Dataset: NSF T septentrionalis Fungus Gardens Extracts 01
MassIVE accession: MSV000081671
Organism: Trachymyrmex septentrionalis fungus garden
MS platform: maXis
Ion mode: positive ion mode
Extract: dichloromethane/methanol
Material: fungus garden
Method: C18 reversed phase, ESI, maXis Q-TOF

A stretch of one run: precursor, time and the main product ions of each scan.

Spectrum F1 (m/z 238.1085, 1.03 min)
192.1015, 100%
193.1115, 28%
181.1400, 13%
181.0450, 11%
194.1045, 10%
178.1388, 4%

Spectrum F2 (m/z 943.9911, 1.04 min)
943.9841, 100%
477.9546, 18%
577.3365, 16%
757.8422, 14%
635.8861, 13%
688.8933, 13%
729.0116, 13%
601.0619, 12%
743.7269, 12%
585.0406, 12%
582.8568, 11%
693.8246, 11%
727.8140, 11%
730.8174, 11%
638.7119, 10%
574.3571, 10%
620.4262, 10%
799.0678, 9%
840.8650, 9%
365.0071, 8%
851.7941, 6%
902.0088, 5%

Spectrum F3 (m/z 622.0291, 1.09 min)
622.0324, 100%
540.0079, 20%
413.9761, 19%
191.0193, 16%
259.0301, 12%
363.9569, 12%
530.0350, 11%
379.1118, 10%
412.9160, 9%
436.0321, 9%
311.9798, 9%
256.0822, 9%
455.9833, 8%
276.0712, 8%
386.8972, 8%
435.1028, 8%
619.2009, 8%
245.0755, 8%
525.1890, 7%
558.0355, 7%
359.8344, 7%
479.0026, 7%

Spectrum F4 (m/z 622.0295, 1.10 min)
622.0297, 100%
455.9837, 12%
223.8837, 8%
540.0021, 7%
457.9581, 7%
426.8162, 7%
510.9655, 7%
411.4007, 6%
472.9059, 6%
477.9841, 6%
313.0525, 6%
413.9702, 6%
584.6716, 6%
249.1554, 6%
349.9457, 6%
582.2349, 6%
479.0462, 5%
572.1491, 5%
332.9557, 5%
616.7560, 5%
437.9419, 5%
620.4116, 5%

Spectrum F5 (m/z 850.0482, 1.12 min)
807.9963, 100%
306.2440, 14%
809.0154, 13%
514.0289, 11%
784.9200, 9%
384.8172, 9%
518.4243, 9%
691.9275, 9%
367.0623, 8%
634.9922, 8%
659.0498, 8%
634.9048, 8%
712.0912, 7%
249.1513, 7%
565.8331, 6%
540.8367, 6%
705.7809, 5%
446.9092, 5%
770.7177, 4%
752.9362, 4%
716.8839, 3%

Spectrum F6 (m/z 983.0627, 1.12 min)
922.0146, 100%
923.0115, 20%
716.2949, 15%
560.7361, 14%
663.8195, 14%
705.2780, 13%
709.4862, 12%
602.9741, 12%
789.0021, 11%
595.4686, 10%
674.2476, 9%
666.5308, 9%
847.8304, 9%
639.9076, 9%
642.6902, 9%
523.7620, 8%
898.0424, 8%
925.0179, 8%
761.7584, 7%
649.0650, 7%
734.9483, 6%
726.7502, 6%

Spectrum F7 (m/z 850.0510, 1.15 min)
808.0018, 100%
809.0167, 26%
517.0583, 15%
584.7469, 11%
566.8320, 11%
613.2250, 10%
782.1842, 10%
636.8586, 9%
520.9918, 9%
719.5971, 8%
737.1497, 8%
249.1580, 8%
672.9573, 8%
721.9641, 8%
447.9944, 8%
309.1991, 8%
567.0823, 8%
629.9333, 8%
594.0443, 8%
642.3974, 7%
463.0734, 7%
736.1542, 6%

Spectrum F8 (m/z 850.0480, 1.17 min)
807.9943, 100%
808.9901, 14%
499.3300, 12%
551.8632, 12%
504.8629, 11%
703.0411, 9%
573.0197, 9%
689.1226, 9%
730.1898, 8%
808.0682, 8%
312.9917, 7%
426.9903, 7%
635.9388, 7%
343.1962, 7%
487.9851, 7%
608.8342, 7%
413.1828, 7%
850.0445, 6%
701.0100, 6%
705.9265, 6%
582.1196, 5%
684.6861, 5%

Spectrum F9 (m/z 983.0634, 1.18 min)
922.0068, 100%
923.0089, 30%
697.6766, 18%
621.4484, 17%
298.0473, 16%
731.1237, 15%
688.5279, 15%
820.9119, 12%
625.7970, 12%
299.0791, 11%
835.8934, 11%
921.3925, 11%
803.4051, 10%
824.0748, 10%
755.3807, 9%
407.1093, 9%
720.7838, 9%
922.1642, 9%
536.8518, 8%
852.4739, 8%
437.8899, 8%
758.9820, 7%

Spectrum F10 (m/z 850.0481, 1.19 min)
808.0051, 100%
809.0105, 20%
600.8389, 15%
170.0169, 13%
510.0736, 11%
363.8032, 10%
338.1116, 10%
568.0101, 10%
184.0325, 9%
539.1206, 9%
700.8250, 9%
541.4218, 8%
675.9681, 8%
399.0607, 8%
507.1021, 8%
668.0934, 8%
689.2994, 8%
700.0019, 7%
548.0186, 7%
809.7697, 7%
590.1521, 7%
249.1593, 7%

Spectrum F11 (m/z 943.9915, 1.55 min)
943.9980, 100%
809.9733, 12%
576.8557, 11%
529.0462, 11%
673.9760, 11%
764.8231, 11%
628.2426, 10%
626.7366, 9%
679.1393, 9%
675.8378, 8%
578.8391, 7%
909.0901, 7%
824.1324, 7%
894.3619, 7%
502.0365, 7%
748.7470, 7%
746.1608, 6%
777.7468, 6%
674.9947, 6%
928.0566, 6%
576.7537, 6%
851.1914, 6%

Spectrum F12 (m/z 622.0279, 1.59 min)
622.0268, 100%
540.0027, 17%
558.0151, 13%
289.9445, 9%
443.0675, 9%
561.2024, 8%
393.1316, 7%
310.0100, 7%
441.0688, 7%
241.9590, 7%
306.9293, 7%
472.5576, 7%
371.0703, 6%
541.0100, 5%
455.9845, 5%
330.9166, 5%
485.9218, 5%
549.8819, 5%
437.8451, 5%
477.9748, 5%
475.9993, 5%
506.9522, 4%

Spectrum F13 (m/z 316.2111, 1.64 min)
216.1203, 100%
180.0330, 16%
215.9499, 15%
227.9655, 15%
216.0809, 14%
253.0064, 13%
269.2683, 13%
299.0004, 13%
193.0731, 12%
194.0471, 12%
198.9395, 12%
225.0989, 12%
238.0257, 11%
246.0990, 11%
260.0661, 11%
274.9522, 11%
183.1140, 11%
260.9633, 11%
187.9964, 10%
291.8669, 10%
228.0851, 10%
263.1013, 10%

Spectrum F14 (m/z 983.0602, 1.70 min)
922.0150, 100%
799.6312, 16%
922.1423, 15%
695.5863, 13%
924.0033, 12%
769.4081, 12%
779.4681, 11%
807.8851, 11%
478.0487, 11%
806.1430, 10%
483.1725, 9%
923.0000, 9%
831.0051, 9%
282.9969, 7%
560.0990, 7%
757.8923, 7%
833.6494, 7%
504.1048, 7%
715.9332, 7%
923.1378, 6%
826.9944, 6%
981.0071, 6%

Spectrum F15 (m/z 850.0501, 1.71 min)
808.0076, 100%
809.0037, 29%
624.9104, 13%
659.2118, 13%
579.0816, 12%
370.8671, 12%
427.0266, 12%
591.8151, 11%
412.9832, 11%
513.5193, 11%
526.9128, 11%
736.2559, 11%
800.7694, 10%
570.6683, 10%
548.9165, 9%
558.8459, 8%
589.7205, 8%
636.9952, 8%
667.2158, 8%
670.9272, 7%
574.7718, 7%
556.0157, 6%

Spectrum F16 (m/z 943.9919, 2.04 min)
943.9841, 100%
424.4846, 11%
781.1188, 11%
810.0980, 10%
424.9052, 10%
586.9085, 10%
939.8055, 10%
428.4164, 9%
269.0834, 8%
711.0436, 8%
754.7781, 8%
644.6815, 8%
760.7158, 7%
941.3353, 7%
750.8441, 6%
589.4930, 6%
592.8774, 6%
840.0485, 6%
580.8506, 6%
671.1061, 6%
934.3398, 5%
664.0035, 5%

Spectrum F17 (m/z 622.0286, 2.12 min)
622.0292, 100%
455.9848, 24%
558.0532, 19%
350.0089, 15%
436.9103, 15%
377.8187, 14%
298.1053, 13%
540.0094, 12%
247.0021, 12%
509.2559, 12%
344.9463, 11%
391.9800, 11%
333.9516, 10%
541.0167, 10%
558.0043, 10%
376.4636, 9%
423.9464, 8%
435.8981, 8%
373.2013, 8%
446.7094, 7%
415.9121, 7%
501.0861, 7%

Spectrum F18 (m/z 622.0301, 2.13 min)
622.0311, 100%
540.0079, 45%
390.9201, 21%
351.9624, 20%
440.9264, 15%
289.9495, 13%
493.9948, 13%
478.9789, 13%
534.8668, 12%
400.9254, 12%
549.0223, 11%
455.9824, 10%
458.8328, 10%
241.0959, 10%
455.1189, 10%
395.1603, 10%
532.1748, 10%
546.0514, 10%
547.1241, 10%
306.7555, 9%
384.9434, 9%
474.0802, 9%

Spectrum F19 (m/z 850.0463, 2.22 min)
807.9990, 100%
654.3853, 15%
808.9927, 13%
699.2062, 13%
691.7928, 12%
428.9322, 11%
564.0142, 10%
573.9495, 9%
645.9266, 9%
679.9294, 9%
610.9922, 9%
236.0184, 9%
832.1414, 9%
712.1447, 8%
322.9790, 8%
808.3109, 8%
588.7355, 8%
546.8547, 8%
450.1509, 8%
647.9069, 7%
835.2250, 7%
722.2495, 7%

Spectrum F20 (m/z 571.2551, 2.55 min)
301.0732, 100%
319.0901, 24%
303.0716, 22%
293.1794, 20%
352.8469, 18%
419.9288, 17%
187.1206, 17%
280.9658, 17%
404.1506, 17%
176.0336, 16%
335.0612, 15%
305.9320, 15%
390.3460, 15%
310.1375, 14%
481.1679, 14%
262.1114, 13%
284.0378, 13%
413.0314, 13%
405.0104, 13%
407.1360, 13%
208.0138, 13%
313.1017, 13%

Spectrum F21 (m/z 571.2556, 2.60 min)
301.0729, 100%
293.1734, 87%
291.1585, 10%
345.1452, 8%
378.7751, 8%
227.0210, 7%
339.1113, 7%
362.8931, 7%
412.9664, 6%
324.1563, 6%
294.1799, 6%
400.9932, 6%
373.9588, 6%
284.0718, 6%
231.1314, 5%
423.1271, 5%
529.1645, 5%
312.9891, 5%
195.9919, 5%
302.0666, 4%
526.7285, 4%
408.8412, 4%

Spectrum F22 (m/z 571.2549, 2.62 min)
301.0717, 100%
293.1739, 62%
294.1781, 18%
302.0815, 9%
303.0714, 7%
377.0516, 4%
321.0872, 4%
318.9766, 4%
187.0691, 4%
258.0995, 4%
298.1835, 3%
345.0658, 3%
304.0668, 3%
284.1260, 3%
292.1534, 3%
448.4575, 3%
323.0560, 3%
208.0046, 3%
235.0094, 3%
381.0785, 3%
263.1391, 3%
295.1184, 2%

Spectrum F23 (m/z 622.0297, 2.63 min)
622.0226, 100%
550.1012, 20%
344.0611, 19%
458.5074, 17%
477.9801, 17%
308.0916, 16%
464.0604, 15%
339.1211, 15%
341.1310, 14%
331.1742, 14%
345.2744, 14%
345.9679, 14%
409.0796, 14%
389.9765, 14%
539.9833, 14%
279.0955, 13%
455.4851, 13%
301.0728, 13%
568.2369, 13%
406.1118, 12%
266.9268, 12%
505.0735, 12%

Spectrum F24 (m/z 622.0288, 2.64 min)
622.0261, 100%
381.9962, 15%
434.0909, 15%
619.2652, 13%
507.1133, 13%
374.0127, 12%
388.1685, 12%
416.9603, 12%
527.1871, 12%
519.2761, 11%
454.1519, 10%
481.2176, 9%
401.0121, 9%
416.1184, 9%
576.8672, 9%
307.0628, 9%
592.0990, 8%
418.8945, 8%
435.9891, 8%
469.9261, 8%
539.9980, 8%
541.0348, 8%

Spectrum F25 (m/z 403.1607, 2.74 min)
220.0979, 100%
221.1017, 16%
209.1318, 15%
356.1355, 12%
204.0442, 12%
343.1506, 11%
178.0533, 10%
225.0573, 10%
212.0943, 10%
213.0841, 10%
224.0550, 10%
328.0236, 9%
262.9971, 9%
280.0314, 9%
259.1234, 9%
205.0926, 9%
297.1390, 9%
372.1589, 8%
209.0124, 8%
259.0932, 8%
305.1106, 8%
329.1366, 8%

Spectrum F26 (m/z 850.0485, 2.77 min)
808.0005, 100%
484.0176, 21%
556.6119, 17%
599.1744, 16%
537.6048, 15%
582.5043, 15%
571.1176, 14%
725.7585, 14%
689.0587, 13%
754.1026, 13%
646.9907, 13%
542.9610, 13%
674.1455, 12%
626.1030, 12%
227.0561, 12%
526.0861, 12%
257.0952, 12%
541.1379, 12%
638.5468, 11%
432.0838, 11%
490.1796, 11%
666.9472, 11%

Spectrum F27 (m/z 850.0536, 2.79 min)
807.9991, 100%
809.0142, 27%
810.0097, 13%
372.0918, 13%
561.4039, 11%
555.0311, 10%
600.5308, 10%
715.8395, 10%
548.1477, 9%
509.7515, 9%
301.1039, 9%
735.0527, 9%
606.1133, 9%
619.0168, 9%
312.1154, 9%
334.1208, 8%
648.9872, 8%
810.0479, 8%
832.2419, 7%
503.1660, 7%
363.1375, 7%
821.0311, 7%

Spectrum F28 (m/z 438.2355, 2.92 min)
211.0425, 100%
301.0979, 97%
189.0681, 88%
288.8843, 70%
264.9965, 69%
278.0320, 69%
335.1822, 69%
391.0460, 67%
281.0858, 65%
230.1191, 63%
251.9364, 62%
274.9486, 62%
219.0220, 55%
300.0598, 54%
191.0386, 52%
269.0408, 51%
274.9720, 48%
307.1235, 48%

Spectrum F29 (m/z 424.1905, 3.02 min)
424.1891, 100%
287.9717, 18%
182.0881, 18%
280.0141, 17%
213.0678, 16%
308.0643, 15%
190.0471, 13%
215.1716, 13%
179.0673, 13%
355.1825, 13%
238.0696, 12%
228.0347, 12%
409.1735, 12%
244.9361, 11%
194.0920, 11%
208.0983, 11%
323.2226, 11%
359.2718, 11%
391.1232, 10%
338.1070, 10%
187.1051, 10%
257.0388, 10%

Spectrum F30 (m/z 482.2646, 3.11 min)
482.2584, 100%
292.1205, 24%
232.0640, 23%
376.1067, 21%
444.9865, 21%
241.1150, 21%
270.0546, 21%
343.1501, 19%
288.0924, 19%
396.1019, 18%
232.0220, 18%
200.0503, 17%
339.3254, 17%
371.0327, 17%
283.9633, 17%
299.0638, 17%
227.0211, 16%
401.2559, 16%
355.0510, 15%
242.7870, 15%
266.1035, 14%
401.0072, 13%

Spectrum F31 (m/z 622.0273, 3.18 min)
622.0338, 100%
540.0067, 14%
397.0453, 11%
465.0729, 11%
456.0262, 10%
536.7194, 10%
357.0716, 10%
448.1704, 9%
324.1578, 9%
456.9753, 9%
284.9938, 9%
620.2509, 9%
428.2299, 9%
267.1015, 8%
561.2575, 8%
571.0678, 8%
516.1695, 8%
311.2266, 8%
314.2029, 8%
620.2916, 8%
213.1265, 8%
294.9380, 7%

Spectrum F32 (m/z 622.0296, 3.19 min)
622.0258, 100%
364.1286, 13%
421.6828, 12%
540.0067, 10%
279.0182, 10%
588.1974, 9%
408.1708, 9%
193.1082, 8%
199.1124, 8%
364.0776, 8%
359.1195, 8%
413.9764, 8%
323.1099, 7%
446.2010, 7%
575.2985, 7%
286.9337, 7%
378.9994, 7%
302.1296, 7%
314.1284, 7%
360.1578, 7%
385.9746, 7%
396.6902, 7%

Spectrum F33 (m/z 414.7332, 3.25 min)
376.1974, 100%
309.1602, 48%
261.1354, 31%
220.1120, 18%
260.1411, 18%
279.1456, 16%
213.1248, 15%
370.2112, 15%
269.2393, 14%
293.0256, 14%
310.1517, 14%
383.1963, 14%
229.1261, 13%
209.1305, 12%
380.1989, 12%
331.9571, 12%
246.1485, 12%
232.0920, 12%
234.1418, 12%
295.1338, 12%
255.1320, 11%
410.9850, 11%

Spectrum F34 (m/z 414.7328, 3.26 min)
376.1950, 100%
261.1366, 33%
309.1599, 33%
280.1461, 22%
279.1451, 22%
213.1254, 20%
287.1871, 18%
233.1411, 16%
382.0915, 16%
305.0779, 15%
354.8805, 14%
338.2079, 14%
338.1385, 14%
366.2077, 14%
268.0420, 13%
197.0149, 13%
259.1664, 12%
377.1971, 12%
210.0823, 12%
412.3836, 12%
238.1540, 12%
333.1929, 12%

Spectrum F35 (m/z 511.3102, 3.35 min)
213.1243, 100%
214.1242, 31%
485.1592, 23%
263.1392, 19%
323.0450, 16%
286.0885, 16%
311.1731, 16%
251.9677, 15%
258.9491, 15%
365.0915, 14%
476.2356, 14%
346.9830, 13%
259.0417, 13%
363.9840, 12%
183.1450, 12%
472.2880, 11%
211.1767, 11%
488.9958, 10%
314.9511, 8%
380.9833, 8%
337.1645, 8%
377.8816, 8%

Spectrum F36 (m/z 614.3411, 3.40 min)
614.3406, 100%
369.7505, 22%
366.1438, 21%
418.8107, 19%
272.1322, 13%
294.9521, 12%
446.1180, 12%
446.7171, 12%
369.1111, 11%
383.1737, 11%
418.8799, 11%
343.1620, 10%
399.2429, 10%
539.3510, 10%
541.2208, 10%
230.0643, 10%
262.0664, 9%
313.1085, 9%
444.0680, 9%
455.1495, 9%
417.1041, 9%
581.3004, 9%

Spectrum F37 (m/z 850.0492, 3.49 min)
807.9890, 100%
595.1469, 27%
809.0204, 24%
439.1989, 24%
558.4383, 23%
653.1366, 20%
694.3257, 19%
449.0052, 18%
310.1765, 18%
629.7537, 17%
514.9947, 16%
835.3510, 16%
319.1008, 15%
619.2366, 15%
720.9517, 14%
512.2336, 14%
651.1584, 14%
691.4434, 14%
569.8792, 13%
677.2346, 13%
701.0475, 13%
732.1003, 12%

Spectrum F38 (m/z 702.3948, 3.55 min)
213.1273, 100%
702.4024, 99%
532.9612, 32%
428.6796, 25%
291.1535, 25%
294.0338, 24%
518.2108, 24%
455.3256, 24%
458.1847, 24%
344.1693, 23%
587.3438, 23%
477.2740, 22%
548.2048, 22%
561.2037, 21%
329.0853, 21%
700.6599, 20%
359.2137, 20%
443.0441, 20%
635.2485, 20%
467.3872, 19%
376.1758, 19%
561.6939, 19%

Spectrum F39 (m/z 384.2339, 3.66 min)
205.1307, 100%
183.1501, 39%
184.1494, 16%
367.2389, 5%
382.2180, 5%
278.1164, 5%
330.8722, 4%
333.0699, 4%
203.1167, 4%
259.1289, 4%
256.0634, 4%
257.1190, 4%
272.0609, 4%
227.1366, 4%
183.1814, 3%
299.0406, 3%
363.0016, 3%
376.2215, 3%
288.0614, 3%
367.2716, 3%
331.9936, 3%
229.1539, 3%

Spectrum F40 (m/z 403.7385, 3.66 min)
262.1243, 100%
243.1158, 99%
347.1684, 82%
199.1266, 78%
330.0872, 68%
196.0851, 67%
215.0602, 67%
239.0524, 63%
341.0359, 62%
302.9137, 61%
284.1377, 60%
387.0883, 59%
213.0927, 58%
271.1367, 56%
183.1190, 55%
233.0641, 55%
387.1307, 55%
352.2215, 53%
339.1194, 52%
224.1476, 49%
235.0097, 48%
318.0678, 47%

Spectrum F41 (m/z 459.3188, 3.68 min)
277.1762, 100%
278.1798, 24%
205.1308, 12%
312.0681, 7%
288.0494, 7%
250.0813, 6%
171.0607, 6%
274.0822, 6%
221.1034, 5%
342.9645, 5%
359.0619, 5%
279.1781, 5%
282.9768, 5%
356.0869, 4%
182.9993, 4%
242.9476, 4%
175.0549, 4%
239.1420, 4%
382.2117, 4%
344.9771, 4%
257.1866, 4%
404.8918, 4%

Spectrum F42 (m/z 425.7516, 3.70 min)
336.1194, 100%
218.1016, 96%
326.1399, 85%
403.2168, 85%
392.1016, 79%
241.2014, 78%
243.1476, 75%
402.1547, 74%
193.0610, 73%
279.0485, 72%
281.1845, 69%
424.0798, 69%
359.6772, 69%
383.0264, 67%
234.0848, 64%
424.1971, 64%
187.0184, 63%
266.0727, 60%
270.0911, 57%
234.1365, 54%
405.0856, 54%
268.9636, 51%

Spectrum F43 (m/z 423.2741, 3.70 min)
381.1955, 100%
192.0998, 98%
233.1442, 90%
241.0632, 77%
291.3089, 77%
311.0070, 73%
293.1364, 69%
228.1225, 68%
353.3338, 68%
177.0188, 67%
265.1606, 67%
365.0983, 64%
421.2411, 60%
411.0822, 60%
234.1156, 58%
327.1739, 58%
379.2036, 56%
244.1238, 56%
318.1590, 55%
346.2491, 54%
255.9698, 52%
358.9994, 50%

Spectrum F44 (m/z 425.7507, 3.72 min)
353.8842, 100%
403.7076, 92%
295.1074, 80%
270.0587, 76%
333.0479, 70%
403.2372, 70%
285.1702, 70%
202.0058, 67%
321.8799, 65%
324.9223, 63%
403.2064, 62%
360.0974, 61%
204.1164, 60%
204.9065, 58%
260.9046, 58%
242.0892, 58%
256.9623, 56%
287.1432, 51%
419.2220, 51%
359.2520, 50%
396.9113, 46%
248.9957, 45%

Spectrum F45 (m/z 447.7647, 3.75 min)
257.1531, 100%
287.1501, 61%
256.1642, 57%
328.1752, 56%
308.0551, 54%
278.1127, 51%
253.1122, 50%
297.9592, 49%
184.2092, 48%
237.0873, 43%
333.0473, 42%
205.1346, 41%
295.1923, 40%
261.1265, 40%
201.0385, 39%
244.0919, 39%
407.7409, 39%
288.9984, 36%
431.2444, 36%
375.2219, 35%
258.8957, 35%
303.1877, 35%

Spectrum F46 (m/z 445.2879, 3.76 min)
303.1915, 100%
287.1643, 88%
425.2255, 88%
243.1174, 87%
363.0739, 84%
237.0683, 83%
240.1152, 79%
386.2669, 76%
222.1099, 73%
327.1821, 70%
295.9389, 68%
265.1670, 67%
404.0715, 66%
284.0858, 65%
328.1527, 65%
217.0994, 63%
318.2878, 63%
188.1335, 62%
308.1551, 61%
401.2611, 61%
222.0491, 58%
311.1597, 58%

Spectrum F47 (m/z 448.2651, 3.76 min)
257.1512, 100%
397.1872, 64%
425.2249, 63%
218.0961, 48%
276.0904, 48%
339.2276, 47%
233.0660, 45%
222.0959, 43%
269.0160, 41%
334.1784, 41%
427.0484, 39%
285.9720, 38%
263.1433, 38%
314.1150, 38%
265.0571, 33%
362.1654, 33%
199.0943, 33%
310.0804, 33%
337.1970, 32%
431.1366, 31%
290.7931, 30%
347.1049, 30%

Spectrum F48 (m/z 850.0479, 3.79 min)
808.0018, 100%
810.0093, 27%
521.1127, 17%
329.0884, 16%
762.6718, 16%
545.0015, 15%
495.9029, 15%
632.6347, 15%
361.2011, 14%
752.8630, 14%
621.9666, 14%
808.9804, 14%
600.5468, 14%
628.9276, 13%
291.9876, 13%
467.0727, 12%
701.9068, 12%
634.6183, 12%
674.1027, 11%
838.4252, 11%
751.4279, 11%
807.8538, 11%

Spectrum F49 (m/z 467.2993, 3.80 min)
328.1662, 100%
283.9754, 82%
197.1145, 79%
252.9696, 77%
447.7344, 74%
436.2004, 72%
253.0983, 67%
341.1001, 63%
347.1295, 62%
374.9679, 59%
275.1379, 52%
337.2020, 52%
419.9439, 52%
303.1489, 50%
333.9855, 46%
300.0449, 43%
419.2376, 42%
249.0490, 40%
283.1761, 40%
340.8123, 38%
298.9295, 37%
313.1555, 36%

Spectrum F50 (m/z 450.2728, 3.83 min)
192.1027, 100%
193.0998, 47%
257.1453, 47%
363.1480, 39%
275.0801, 39%
237.1485, 32%
261.9765, 28%
304.1652, 28%
265.1622, 26%
195.1130, 26%
448.3062, 25%
283.1702, 25%
216.1301, 24%
339.2238, 24%
447.2816, 24%
258.0416, 24%
225.1274, 23%
256.0621, 23%
257.0621, 23%
270.9623, 23%
238.0945, 22%
301.0669, 22%

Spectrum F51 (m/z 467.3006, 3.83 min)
447.7341, 100%
321.2084, 72%
343.2369, 70%
409.1540, 70%
238.0429, 68%
306.1395, 66%
414.9588, 62%
275.1430, 55%
381.1963, 54%
268.0983, 52%
275.1080, 51%
271.1694, 51%
289.9885, 50%
175.1066, 47%
248.2063, 47%
288.0843, 46%
303.0941, 46%
265.1616, 45%
438.2274, 45%
354.0593, 44%
316.1494, 43%
329.1258, 41%

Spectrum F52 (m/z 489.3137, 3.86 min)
419.2047, 100%
200.9245, 99%
283.1724, 94%
301.1798, 94%
388.1649, 92%
257.0710, 90%
280.0453, 84%
478.7874, 84%
441.1242, 81%
320.8945, 79%
487.0605, 77%
427.0993, 73%
215.0618, 70%
348.9814, 69%
382.8576, 69%
246.0731, 67%
309.1967, 67%
360.2463, 63%
449.2129, 63%
434.7935, 61%
323.9199, 61%
473.8254, 60%

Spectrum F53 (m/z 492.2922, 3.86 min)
249.8384, 100%
375.2045, 86%
279.0537, 75%
328.0502, 74%
469.2517, 73%
392.1980, 72%
376.9869, 66%
178.1212, 65%
233.1652, 65%
470.2450, 65%
283.1766, 61%
233.1483, 60%
307.9407, 60%
431.1923, 60%
294.0282, 59%
275.0842, 58%
261.0439, 57%
271.1284, 56%
383.2355, 55%
177.1119, 55%
318.9532, 53%
293.9328, 51%

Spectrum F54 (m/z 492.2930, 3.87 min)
287.1602, 100%
391.9028, 64%
262.1260, 54%
252.9993, 50%
354.9697, 49%
270.1044, 46%
435.2096, 45%
378.9780, 41%
412.0246, 41%
413.0766, 40%
469.7519, 40%
317.0675, 39%
387.1921, 39%
186.1627, 37%
291.0439, 37%
391.2088, 37%
384.7422, 37%
311.0396, 36%
322.1228, 36%
469.2512, 36%
435.1353, 36%
456.2200, 36%

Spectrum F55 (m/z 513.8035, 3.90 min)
435.2159, 100%
345.0086, 53%
415.7213, 44%
490.7615, 44%
259.0907, 41%
373.9781, 40%
391.1957, 38%
277.0381, 36%
413.9278, 36%
459.2786, 36%
315.0263, 36%
258.9710, 34%
310.1567, 34%
352.1062, 34%
417.0814, 34%
270.9406, 34%
339.2172, 34%
328.2076, 33%
511.8401, 33%
303.1741, 32%
376.0111, 31%

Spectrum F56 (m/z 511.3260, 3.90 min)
335.0421, 100%
330.0995, 94%
416.9781, 87%
424.4685, 84%
164.9843, 81%
260.0919, 79%
284.1290, 75%
219.0856, 74%
455.2586, 71%
439.2902, 69%
400.1210, 65%
283.1414, 64%
483.2578, 63%
284.8748, 61%
481.2606, 60%
444.2819, 58%
312.1288, 54%
331.0896, 54%
389.0099, 54%
340.9675, 50%
426.8605, 50%
428.9143, 48%

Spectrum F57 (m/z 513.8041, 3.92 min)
240.1162, 100%
221.1380, 84%
294.9290, 84%
357.2453, 75%
471.2852, 74%
498.9780, 74%
511.2573, 67%
511.2830, 65%
333.0044, 64%
391.1921, 64%
424.2588, 62%
446.6924, 60%
206.1432, 59%
282.1245, 59%
455.3009, 57%
439.1080, 51%
439.8110, 50%
349.1807, 49%
405.1510, 49%
297.9627, 48%
341.0720, 48%
347.1749, 48%

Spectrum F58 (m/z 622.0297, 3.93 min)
622.0242, 100%
539.9989, 52%
289.9398, 17%
401.2635, 15%
428.9285, 14%
455.9792, 14%
379.9731, 13%
397.1470, 13%
472.9701, 13%
278.0313, 12%
456.0130, 12%
184.0794, 12%
476.9072, 12%
425.2646, 11%
507.1877, 11%
377.1149, 11%
471.6625, 11%
444.2510, 11%
452.8130, 10%
281.0488, 10%
477.9748, 10%
506.9563, 10%

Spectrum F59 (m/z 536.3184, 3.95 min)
359.2394, 100%
177.1100, 94%
293.1477, 88%
435.2129, 83%
217.1257, 65%
386.0575, 65%
499.2153, 65%
239.1258, 59%
354.9352, 58%
199.0977, 57%
419.2155, 52%
371.2281, 50%
529.2860, 49%
351.1660, 48%
414.1671, 48%
402.1722, 46%
491.0081, 44%
470.2714, 43%
409.3308, 42%

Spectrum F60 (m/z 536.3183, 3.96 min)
195.0786, 100%
380.9698, 91%
514.2693, 88%
506.2849, 87%
378.1770, 85%
240.1527, 77%
526.8568, 75%
199.0979, 71%
437.2357, 69%
363.1905, 66%
369.2556, 65%
492.1308, 64%
281.9956, 63%
419.2272, 61%
383.0864, 61%
446.0272, 61%
168.8590, 59%

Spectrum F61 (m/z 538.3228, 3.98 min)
535.2861, 100%
304.8786, 47%
351.0999, 45%
352.3433, 41%
413.1069, 39%
364.8327, 38%
419.6899, 37%
415.0353, 35%
372.2336, 34%
326.0172, 33%
483.2968, 32%
513.2744, 32%
223.0310, 30%
183.1108, 30%
536.2850, 28%
435.1826, 28%
482.9662, 26%
460.2281, 26%
370.9847, 25%
420.9410, 25%
474.2198, 24%
314.9220, 23%

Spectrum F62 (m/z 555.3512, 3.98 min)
177.1140, 100%
380.1717, 79%
390.7987, 71%
483.0657, 71%
482.0447, 69%
525.6739, 66%
498.9529, 64%
414.8468, 63%
480.4917, 61%
438.1893, 60%
178.0475, 59%
223.1577, 59%
391.1942, 59%
347.1837, 57%
374.0908, 55%
328.8781, 55%
340.1403, 53%
430.8218, 53%
507.2759, 53%
199.0988, 52%
210.8952, 50%
412.9724, 50%

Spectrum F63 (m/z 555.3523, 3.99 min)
221.1380, 100%
351.1409, 73%
330.0383, 72%
183.1452, 66%
467.1339, 65%
370.2382, 60%
265.1645, 59%
513.2899, 56%
467.0673, 54%
177.1550, 51%
427.1006, 51%
309.1899, 51%
367.0211, 51%
239.1561, 49%
482.9630, 49%
520.2938, 48%
174.0663, 45%
177.1149, 45%
296.9135, 44%
403.9154, 44%
429.2122, 44%
512.2543, 44%
